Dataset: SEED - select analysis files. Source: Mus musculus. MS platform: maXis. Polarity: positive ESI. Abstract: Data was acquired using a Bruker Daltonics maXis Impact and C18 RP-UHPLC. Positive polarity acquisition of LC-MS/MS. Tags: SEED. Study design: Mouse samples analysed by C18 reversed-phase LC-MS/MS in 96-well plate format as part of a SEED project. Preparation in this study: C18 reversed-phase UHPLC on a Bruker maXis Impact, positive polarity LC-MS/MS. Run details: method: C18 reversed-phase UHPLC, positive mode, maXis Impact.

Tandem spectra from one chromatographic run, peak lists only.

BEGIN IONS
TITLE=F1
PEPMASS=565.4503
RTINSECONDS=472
293.2130 14
294.2156 3
295.2291 10
296.2339 2
563.2745 3
563.3778 1
563.4348 1
565.4506 100
END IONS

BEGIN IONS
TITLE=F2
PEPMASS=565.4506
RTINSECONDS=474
293.2123 14
294.2164 2
295.2287 11
296.2343 2
563.2679 2
563.3813 1
563.4257 1
565.4509 100
END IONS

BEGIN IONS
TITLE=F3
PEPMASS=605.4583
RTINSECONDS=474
325.2160 100
326.2195 20
591.2634 4
603.4156 6
END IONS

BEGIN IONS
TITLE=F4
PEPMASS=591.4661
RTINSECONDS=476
293.2131 14
294.2176 2
321.2444 11
322.2489 3
453.2392 1
589.4341 2
591.4665 100
END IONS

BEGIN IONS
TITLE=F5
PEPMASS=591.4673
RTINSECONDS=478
293.2133 14
294.2159 3
321.2437 11
322.2487 3
460.2344 2
505.2261 2
533.2617 15
534.2628 5
589.4459 2
591.4669 100
END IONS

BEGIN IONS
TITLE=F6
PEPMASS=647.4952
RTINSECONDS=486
333.2448 16
334.2486 4
337.2399 100
338.2439 24
647.4935 42
END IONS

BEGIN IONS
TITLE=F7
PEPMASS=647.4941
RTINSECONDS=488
333.2456 16
334.2457 4
337.2399 100
338.2422 20
339.2511 4
647.4929 37
END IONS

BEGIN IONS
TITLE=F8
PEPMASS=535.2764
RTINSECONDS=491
142.0281 4
282.2909 2
435.2713 3
447.2183 5
479.2560 3
506.2407 2
507.2793 9
508.2910 3
532.3859 3
535.2771 100
END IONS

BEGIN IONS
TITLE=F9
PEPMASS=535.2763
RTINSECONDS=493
142.0281 3
435.2612 4
447.2242 5
461.2434 2
497.2779 4
506.2297 2
507.2809 11
508.2784 4
533.2630 3
535.2759 100
END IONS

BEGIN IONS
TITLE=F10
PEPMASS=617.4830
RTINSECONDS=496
319.2288 100
320.2323 26
321.2437 71
322.2466 14
415.9761 10
477.9918 13
540.0153 30
558.0238 8
615.5939 11
617.4846 38
END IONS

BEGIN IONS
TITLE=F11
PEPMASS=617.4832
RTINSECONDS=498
319.2290 100
320.2313 21
321.2435 64
322.2479 17
455.9900 3
475.9976 3
477.9963 6
540.0109 15
558.0289 4
617.4824 46
END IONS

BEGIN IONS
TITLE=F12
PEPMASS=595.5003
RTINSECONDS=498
95.0864 21
109.1037 15
137.1342 14
165.1313 15
179.1455 17
261.2254 31
279.2365 100
280.2398 14
281.2522 17
297.2496 13
END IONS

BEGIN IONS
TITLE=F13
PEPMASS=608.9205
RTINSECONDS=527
87.0460 100
203.1313 21
588.3849 17
607.3011 58
END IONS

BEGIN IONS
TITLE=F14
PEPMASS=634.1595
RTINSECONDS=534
223.0662 12
225.0632 9
226.9570 11
287.0110 9
300.0698 10
355.0695 9
356.0757 12
357.0754 16
358.0782 11
634.1612 100
END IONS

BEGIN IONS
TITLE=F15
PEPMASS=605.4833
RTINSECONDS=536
307.2286 18
321.2460 10
603.4203 21
605.4863 100
END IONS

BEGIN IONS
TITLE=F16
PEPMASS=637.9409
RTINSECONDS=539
87.0454 100
203.1298 25
226.9537 31
417.2537 16
617.9174 21
635.1599 58
636.1655 20
END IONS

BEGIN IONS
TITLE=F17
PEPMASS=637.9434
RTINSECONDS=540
87.0461 100
145.0869 10
175.1352 8
203.1329 16
226.9573 17
390.8631 14
429.2786 8
591.3821 8
617.4271 12
617.9203 21
END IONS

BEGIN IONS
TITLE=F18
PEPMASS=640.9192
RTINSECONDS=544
87.0454 26
359.2140 9
417.2522 6
599.4368 7
617.4136 12
617.9216 7
640.9266 100
END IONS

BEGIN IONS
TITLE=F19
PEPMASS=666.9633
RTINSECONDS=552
87.0463 57
117.0934 15
203.1328 23
233.1827 12
599.4381 100
600.4417 45
621.4114 21
622.4133 12
646.4443 11
END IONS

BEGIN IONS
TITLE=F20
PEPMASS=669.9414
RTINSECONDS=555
87.0461 33
200.1264 4
203.1312 8
261.1746 6
417.2498 4
591.3793 4
599.4411 13
646.4374 7
646.9411 7
669.9460 100
END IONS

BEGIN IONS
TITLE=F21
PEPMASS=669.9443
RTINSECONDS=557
87.0472 17
145.0906 6
203.1343 5
599.3950 4
599.4488 6
646.4400 12
669.9456 100
END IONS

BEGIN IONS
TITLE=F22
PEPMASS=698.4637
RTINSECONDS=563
87.0466 29
117.0916 3
158.9663 4
203.1328 7
226.9545 5
233.1812 4
533.3343 3
675.4702 4
675.9832 4
698.4653 100
END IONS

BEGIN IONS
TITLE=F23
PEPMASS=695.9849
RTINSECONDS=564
87.0461 100
175.1378 9
203.1332 32
216.9272 9
226.9567 22
233.1805 12
417.2583 10
END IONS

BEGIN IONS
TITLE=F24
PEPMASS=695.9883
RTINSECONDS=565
87.0459 100
117.0932 11
175.1353 13
200.1239 7
203.1337 30
216.9289 7
515.3281 9
533.3424 8
675.4604 13
675.9616 12
END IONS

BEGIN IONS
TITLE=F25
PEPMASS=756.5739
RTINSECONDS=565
505.3297 1
756.5743 100
END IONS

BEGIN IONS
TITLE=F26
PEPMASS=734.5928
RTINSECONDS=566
264.2735 22
265.2610 12
272.2670 15
282.2856 69
300.2962 30
536.5142 23
554.5250 100
555.5283 32
572.5365 42
573.5385 19
END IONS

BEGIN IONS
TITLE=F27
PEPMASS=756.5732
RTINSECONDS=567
117.0930 1
175.1381 2
186.1279 2
226.9594 1
389.2603 2
756.5742 100
END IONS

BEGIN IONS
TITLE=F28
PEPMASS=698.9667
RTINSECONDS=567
87.0458 50
203.1334 11
226.9539 5
261.1728 5
262.2613 5
417.2556 6
475.2936 5
675.4542 9
675.9562 7
698.9654 100
END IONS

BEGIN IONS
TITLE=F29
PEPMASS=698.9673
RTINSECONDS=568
87.0454 38
145.0906 6
157.1263 4
175.1382 4
203.1309 3
226.9581 4
262.2599 3
675.4606 7
675.9538 5
698.9675 100
END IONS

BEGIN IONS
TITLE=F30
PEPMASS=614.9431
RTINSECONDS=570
157.1277 75
588.8959 17
594.4152 20
611.4036 50
611.9040 100
612.4005 37
612.8972 24
END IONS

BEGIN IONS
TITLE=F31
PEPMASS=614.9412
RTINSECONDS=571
87.0453 56
157.1296 82
362.8350 46
588.8948 45
594.4147 53
611.3980 95
611.8937 87
612.4008 100
612.8914 35
613.4393 39
END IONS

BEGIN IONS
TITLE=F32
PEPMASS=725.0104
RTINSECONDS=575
87.0459 100
145.0901 13
157.1246 12
175.1355 12
203.1312 24
233.1849 13
261.1750 12
417.2589 9
704.4836 18
704.9949 10
END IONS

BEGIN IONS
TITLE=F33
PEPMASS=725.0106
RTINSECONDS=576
87.0464 100
117.0938 19
145.0905 8
175.1376 10
203.1330 34
229.1546 8
261.1792 8
417.2574 11
704.4902 14
704.9920 11
END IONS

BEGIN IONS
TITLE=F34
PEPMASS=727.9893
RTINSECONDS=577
87.0464 36
203.1311 9
261.1780 5
704.4874 6
704.9926 4
724.8312 10
725.1710 10
725.5032 13
725.8386 6
727.9900 100
END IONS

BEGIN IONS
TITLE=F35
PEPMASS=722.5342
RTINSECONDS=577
87.0460 100
117.0938 16
203.1325 16
261.1736 12
284.3015 17
417.2493 13
538.5316 13
539.5348 58
557.5443 20
704.4781 12
END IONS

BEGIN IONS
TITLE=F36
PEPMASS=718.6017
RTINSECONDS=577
87.0462 21
282.2874 14
284.3011 26
520.5181 28
536.5150 42
537.5147 16
538.5305 100
539.5294 40
556.5417 59
557.5405 20
END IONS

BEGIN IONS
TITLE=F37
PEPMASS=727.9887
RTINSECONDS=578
87.0460 37
203.1299 8
704.4891 7
704.9839 4
724.8267 6
725.1622 13
725.5034 10
725.8447 6
726.1790 6
727.9894 100
END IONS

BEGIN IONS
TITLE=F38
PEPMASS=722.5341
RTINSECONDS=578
87.0455 100
117.0938 13
175.1359 11
200.1278 12
203.1339 26
261.1758 15
521.5219 14
538.5328 18
539.5397 37
557.5477 22
END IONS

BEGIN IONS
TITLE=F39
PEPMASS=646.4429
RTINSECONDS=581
87.0465 5
157.1272 17
215.1684 4
429.2962 5
527.3746 4
623.4390 4
623.9423 7
646.4446 100
END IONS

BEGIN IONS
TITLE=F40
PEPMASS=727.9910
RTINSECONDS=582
87.0463 41
200.1248 5
203.1330 6
704.4857 7
724.8307 31
725.1628 41
725.5002 30
725.8436 26
726.1823 16
727.9905 100
END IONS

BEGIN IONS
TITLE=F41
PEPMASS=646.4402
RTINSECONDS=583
87.0467 6
99.0831 5
157.1290 8
623.4490 6
623.9429 5
646.4445 100
END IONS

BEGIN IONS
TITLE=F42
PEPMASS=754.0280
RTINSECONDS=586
87.0461 100
117.0954 12
145.0899 30
200.1268 8
203.1320 25
216.9319 10
226.9562 12
261.1720 12
319.2239 8
734.0068 14
END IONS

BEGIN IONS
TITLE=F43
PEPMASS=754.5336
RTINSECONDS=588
87.0455 100
117.0939 13
145.0877 7
175.1384 10
200.1270 9
203.1321 31
261.1747 12
291.2226 6
341.2017 7
533.3360 7
END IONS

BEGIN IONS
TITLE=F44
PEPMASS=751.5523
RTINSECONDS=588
87.0465 100
145.0893 15
175.1405 11
200.1257 12
203.1321 34
233.1814 9
261.1746 10
568.5397 7
734.0192 8
748.5069 8
END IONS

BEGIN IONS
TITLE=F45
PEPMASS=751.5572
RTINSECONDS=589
81.0343 9
87.0457 100
117.0928 11
145.0932 8
175.1380 7
203.1322 34
261.1798 13
359.2117 7
417.2515 8
533.3408 9
END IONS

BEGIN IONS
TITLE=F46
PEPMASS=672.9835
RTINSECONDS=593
117.0928 18
157.1264 61
158.1331 18
357.2867 19
652.4565 20
652.9578 15
669.4448 75
669.9472 100
670.4557 48
670.9575 17
END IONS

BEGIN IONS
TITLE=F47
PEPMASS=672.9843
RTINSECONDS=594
87.0458 14
117.0948 12
157.1259 53
175.1374 11
357.2870 36
371.2450 12
652.4493 14
669.4372 48
669.9440 100
670.4494 27
END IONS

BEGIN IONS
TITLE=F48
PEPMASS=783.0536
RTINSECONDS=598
87.0462 100
88.0487 14
117.0932 21
145.0905 18
200.1238 10
203.1318 54
261.1749 17
319.2189 15
417.2505 11
783.0496 12
END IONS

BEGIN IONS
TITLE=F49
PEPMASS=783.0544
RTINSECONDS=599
87.0461 100
117.0935 18
145.0898 15
175.1370 8
200.1256 10
203.1312 28
261.1793 10
417.2573 11
443.3250 7
783.0522 8
END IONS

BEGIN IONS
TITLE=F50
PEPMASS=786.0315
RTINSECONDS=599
87.0462 27
145.0907 5
200.1271 6
203.1326 7
229.1513 3
261.1779 4
762.5350 3
783.5554 7
783.8903 4
786.0327 100
END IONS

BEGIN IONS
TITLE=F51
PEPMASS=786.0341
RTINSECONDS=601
81.0338 3
87.0464 30
88.0501 3
145.0897 3
200.1267 4
203.1341 10
341.2005 3
783.5491 3
783.8896 4
786.0327 100
END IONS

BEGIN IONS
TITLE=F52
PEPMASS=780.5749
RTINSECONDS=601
87.0471 100
117.0934 16
175.1369 15
200.1249 19
203.1322 32
229.1476 10
233.1780 11
261.1771 15
319.2184 12
417.2552 15
END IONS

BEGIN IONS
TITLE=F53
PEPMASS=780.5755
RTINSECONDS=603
87.0455 100
117.0931 12
145.0902 12
157.1236 7
175.1335 6
203.1338 26
261.1735 11
319.2147 7
417.2553 9
475.2978 7
END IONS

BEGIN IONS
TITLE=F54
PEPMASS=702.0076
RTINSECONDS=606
99.0835 16
117.0919 13
157.1274 34
226.9588 51
264.2779 13
429.3450 33
431.3495 13
698.4692 100
698.9663 93
699.4733 62
END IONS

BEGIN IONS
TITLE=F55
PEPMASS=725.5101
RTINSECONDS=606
87.0462 22
115.0762 10
117.0937 19
409.2730 13
438.2960 10
447.3034 11
505.3452 11
525.3651 9
621.4349 11
725.5106 100
END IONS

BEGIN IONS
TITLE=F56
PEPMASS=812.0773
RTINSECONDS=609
87.0460 100
117.0946 11
145.0907 9
175.1374 20
200.1263 16
203.1333 35
258.1750 10
261.1765 20
291.2288 9
812.0662 10
END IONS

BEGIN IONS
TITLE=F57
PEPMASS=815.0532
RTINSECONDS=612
81.0333 2
87.0460 24
145.0891 3
200.1267 5
203.1320 11
229.1473 2
261.1741 5
341.2006 3
475.2921 3
815.0541 100
END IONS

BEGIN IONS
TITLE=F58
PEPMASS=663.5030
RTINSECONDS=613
87.0455 8
226.9570 10
421.2770 9
457.3373 12
458.3375 5
576.4696 10
577.4706 8
594.5222 6
663.5067 100
END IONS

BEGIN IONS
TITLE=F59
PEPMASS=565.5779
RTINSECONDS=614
158.9671 21
226.9572 38
281.3012 10
282.2862 100
283.2885 21
299.3114 22
309.3324 14
310.3183 89
311.3217 26
327.3456 17
END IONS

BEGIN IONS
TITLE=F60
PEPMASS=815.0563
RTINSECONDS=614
81.0326 4
87.0464 28
200.1247 7
203.1322 10
261.1740 3
417.2549 4
791.5416 2
812.0673 3
812.5778 4
815.0551 100
END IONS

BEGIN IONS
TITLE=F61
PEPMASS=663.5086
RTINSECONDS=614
87.0459 8
226.9566 9
252.8830 4
421.2722 9
457.3414 9
576.4734 7
577.4767 4
594.5173 8
645.5025 5
663.5046 100
END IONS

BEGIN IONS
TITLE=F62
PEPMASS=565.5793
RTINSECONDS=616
158.9681 25
226.9576 36
281.3011 15
282.2861 100
283.2882 17
299.3124 25
309.3327 21
310.3182 88
311.3226 19
327.3452 18
END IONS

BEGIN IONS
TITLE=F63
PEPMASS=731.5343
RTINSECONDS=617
87.0445 30
99.0832 24
157.1264 91
158.1278 19
215.1708 21
226.9582 27
457.3382 26
727.9890 99
728.4956 100
728.9970 23
END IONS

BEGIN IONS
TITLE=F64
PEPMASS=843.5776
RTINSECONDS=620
87.0457 42
145.0849 3
200.1250 7
203.1324 11
261.1732 4
417.2587 3
841.0993 6
841.5952 11
841.9310 5
843.5718 100
END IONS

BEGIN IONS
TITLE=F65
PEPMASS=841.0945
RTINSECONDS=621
87.0456 100
117.0934 21
145.0880 20
157.1283 20
200.1269 32
203.1327 61
226.9573 22
233.1793 20
261.1740 38
841.1005 31
END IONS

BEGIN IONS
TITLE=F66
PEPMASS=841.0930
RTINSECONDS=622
87.0463 100
117.0939 11
145.0881 12
175.1364 8
200.1251 9
203.1325 34
226.9551 11
233.1827 9
261.1752 9
841.0975 7
END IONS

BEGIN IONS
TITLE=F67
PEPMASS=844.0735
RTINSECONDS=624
87.0456 22
117.0934 2
200.1261 5
203.1332 9
229.1482 3
417.2571 2
841.5961 9
841.9363 4
842.2740 3
844.0776 100
END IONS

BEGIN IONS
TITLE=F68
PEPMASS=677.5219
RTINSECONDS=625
226.9565 3
435.2910 15
436.2929 5
590.4863 13
591.4932 5
631.4164 3
659.5168 4
675.4672 16
675.9650 12
677.5196 100
END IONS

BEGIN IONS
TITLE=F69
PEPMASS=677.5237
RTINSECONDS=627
128.0337 3
200.9552 7
216.9251 4
226.9593 5
435.2921 16
471.3459 6
590.4866 13
675.4584 21
675.9611 13
677.5196 100
END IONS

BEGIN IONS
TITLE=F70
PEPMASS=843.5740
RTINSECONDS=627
87.0456 30
145.0878 5
200.1241 4
203.1324 12
261.1775 6
841.0928 5
841.2572 4
841.5974 10
841.9320 7
843.5743 100
END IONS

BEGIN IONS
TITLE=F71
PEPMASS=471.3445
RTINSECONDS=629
104.9946 27
411.3267 6
469.3205 6
471.3428 100
END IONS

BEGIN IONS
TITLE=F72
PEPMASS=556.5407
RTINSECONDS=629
216.9281 15
254.2548 17
266.2904 46
284.3015 84
285.3048 18
302.3090 10
520.5177 37
521.5214 11
538.5285 100
539.5325 35
END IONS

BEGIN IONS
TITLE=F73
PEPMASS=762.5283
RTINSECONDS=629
87.0457 4
90.9762 4
115.0762 3
157.1266 12
177.1206 3
206.1476 4
216.9274 9
226.9548 15
471.3522 7
762.5267 100
END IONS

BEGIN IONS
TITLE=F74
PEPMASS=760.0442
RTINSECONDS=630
157.1257 51
177.1230 11
216.9276 13
226.9554 43
353.2464 11
740.0250 10
756.5057 74
757.0151 100
757.5133 56
758.0084 16
END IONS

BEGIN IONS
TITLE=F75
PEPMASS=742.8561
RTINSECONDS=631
87.0449 100
157.1270 28
200.1261 39
203.1322 25
226.9580 23
229.1494 27
233.1803 28
471.3500 52
472.3486 23
505.3486 20
END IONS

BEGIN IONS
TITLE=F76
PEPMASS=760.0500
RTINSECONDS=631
99.0833 22
117.0918 13
157.1272 47
215.1675 16
226.9585 23
471.3497 12
756.5115 78
757.0085 100
757.5140 55
758.0143 17
END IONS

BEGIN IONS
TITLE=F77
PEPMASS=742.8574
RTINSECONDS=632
87.0461 100
115.0792 31
117.0936 43
226.9572 29
233.1793 46
261.1754 28
409.2802 40
438.2952 30
438.7987 33
471.3533 33
END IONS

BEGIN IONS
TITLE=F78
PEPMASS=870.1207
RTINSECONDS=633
81.0322 12
87.0459 100
117.0934 21
145.0876 20
200.1262 22
203.1314 66
233.1810 14
261.1754 20
417.2530 13
870.1224 12
END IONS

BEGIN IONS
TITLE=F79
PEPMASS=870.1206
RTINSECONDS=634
81.0338 14
87.0464 100
99.0828 15
117.0926 22
145.0895 13
175.1362 18
200.1267 32
203.1333 39
226.9564 13
261.1769 18
END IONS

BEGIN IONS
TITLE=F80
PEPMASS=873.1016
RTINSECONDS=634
87.0455 26
200.1267 7
203.1326 10
226.9551 4
229.1481 4
319.2174 4
870.1148 5
870.6274 5
871.1215 4
873.0946 100
END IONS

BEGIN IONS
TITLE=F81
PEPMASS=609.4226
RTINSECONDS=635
87.0467 6
117.0934 6
135.0079 5
200.9562 6
389.2589 9
447.2924 5
471.3504 6
505.3399 6
506.3451 5
609.4245 100
END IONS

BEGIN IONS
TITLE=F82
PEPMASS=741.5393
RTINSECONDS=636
87.0464 100
117.0934 44
175.1359 50
233.1823 45
417.2569 39
438.2977 63
554.3890 39
563.3854 38
621.4344 35
679.4683 53
END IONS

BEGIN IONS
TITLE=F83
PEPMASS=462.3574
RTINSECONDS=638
90.9785 46
157.1074 5
158.9677 30
159.1190 5
173.1371 5
199.1531 4
213.1693 5
226.9563 11
367.3458 4
462.3596 100
END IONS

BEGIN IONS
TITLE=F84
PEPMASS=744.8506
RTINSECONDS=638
87.0460 25
117.0926 12
229.1477 13
409.2733 13
438.2964 15
438.8030 15
447.3031 16
496.3401 17
621.4353 16
744.8502 100
END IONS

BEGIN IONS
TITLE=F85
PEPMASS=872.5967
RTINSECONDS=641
87.0458 30
158.9682 4
200.1252 4
203.1323 10
226.9573 8
261.1753 7
319.2163 5
870.1176 5
870.6057 8
872.5945 100
END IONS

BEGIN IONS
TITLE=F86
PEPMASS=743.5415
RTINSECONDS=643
87.0457 91
117.0937 56
157.1253 45
175.1386 42
389.2599 57
409.2748 46
447.2975 49
467.3164 100
496.3369 43
679.4719 69
END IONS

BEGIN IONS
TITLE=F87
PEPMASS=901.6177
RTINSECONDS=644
87.0459 26
117.0933 6
145.0893 6
200.1242 7
203.1328 12
226.9552 4
229.1470 4
899.1389 7
899.6480 6
901.6177 100
END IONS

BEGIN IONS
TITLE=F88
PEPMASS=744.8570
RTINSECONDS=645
87.0462 14
389.2552 14
438.2962 17
447.3023 9
467.3167 15
496.3368 15
621.4289 12
679.4727 10
737.5112 12
744.8542 100
END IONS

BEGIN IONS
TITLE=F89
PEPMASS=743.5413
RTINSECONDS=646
87.0457 100
117.0925 71
175.1358 78
233.1795 60
409.2730 58
467.3164 77
505.3406 72
563.3845 71
679.4687 69
737.5067 71
END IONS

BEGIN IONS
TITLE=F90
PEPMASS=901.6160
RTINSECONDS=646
87.0454 24
200.1269 6
203.1329 11
226.9560 4
229.1458 4
261.1743 7
341.2047 3
899.1406 7
899.6392 7
901.6164 100
END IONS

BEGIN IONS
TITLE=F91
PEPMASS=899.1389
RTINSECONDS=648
87.0460 100
117.0921 24
145.0877 20
175.1367 15
200.1263 26
203.1305 33
226.9567 27
258.1719 18
261.1773 19
899.1404 18
END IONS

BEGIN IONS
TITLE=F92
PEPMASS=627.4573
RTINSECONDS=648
158.9690 58
175.1358 43
216.9263 73
226.9557 100
389.2523 46
409.2819 40
447.3029 48
505.3380 46
563.3801 44
625.4142 54
END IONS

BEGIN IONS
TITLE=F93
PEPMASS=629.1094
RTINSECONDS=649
158.9681 6
226.9579 10
233.1848 7
389.2551 7
409.2729 6
438.2979 9
447.2997 7
505.3477 9
621.4277 10
629.1075 100
END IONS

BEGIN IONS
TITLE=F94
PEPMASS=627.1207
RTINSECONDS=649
117.0936 40
158.9678 71
216.9273 96
226.9573 100
409.2700 34
447.2989 47
496.3412 30
505.3445 37
563.3862 37
621.4271 43
END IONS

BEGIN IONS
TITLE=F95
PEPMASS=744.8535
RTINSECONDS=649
87.0460 11
117.0946 9
157.1255 11
389.2576 8
409.2724 10
467.3205 15
525.3633 9
563.3859 9
679.4702 11
744.8575 100
END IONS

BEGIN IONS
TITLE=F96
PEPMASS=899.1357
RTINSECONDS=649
87.0458 100
117.0949 23
145.0887 18
175.1365 15
200.1246 22
203.1329 61
226.9615 17
261.1755 27
896.6656 14
899.1406 32
END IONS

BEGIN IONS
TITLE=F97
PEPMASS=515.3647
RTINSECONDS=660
90.9769 8
142.9435 5
158.9677 21
175.0352 7
226.9595 6
243.9395 8
469.3225 7
515.3647 100
END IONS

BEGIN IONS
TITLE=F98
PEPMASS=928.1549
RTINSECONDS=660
87.0462 100
99.0829 16
117.0918 17
145.0883 23
200.1249 38
203.1324 29
226.9554 24
261.1750 17
309.2860 29
928.1667 20
END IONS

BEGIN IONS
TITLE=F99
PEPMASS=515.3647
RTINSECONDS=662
90.9784 10
107.9685 7
158.9677 19
175.0387 7
226.9545 4
469.3417 5
513.4224 4
515.3622 100
END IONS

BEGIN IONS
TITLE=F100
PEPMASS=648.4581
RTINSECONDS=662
164.9232 25
226.9563 9
380.2533 6
389.2584 7
409.2720 6
447.2988 6
621.4351 6
646.4388 19
646.9362 7
648.4523 100
END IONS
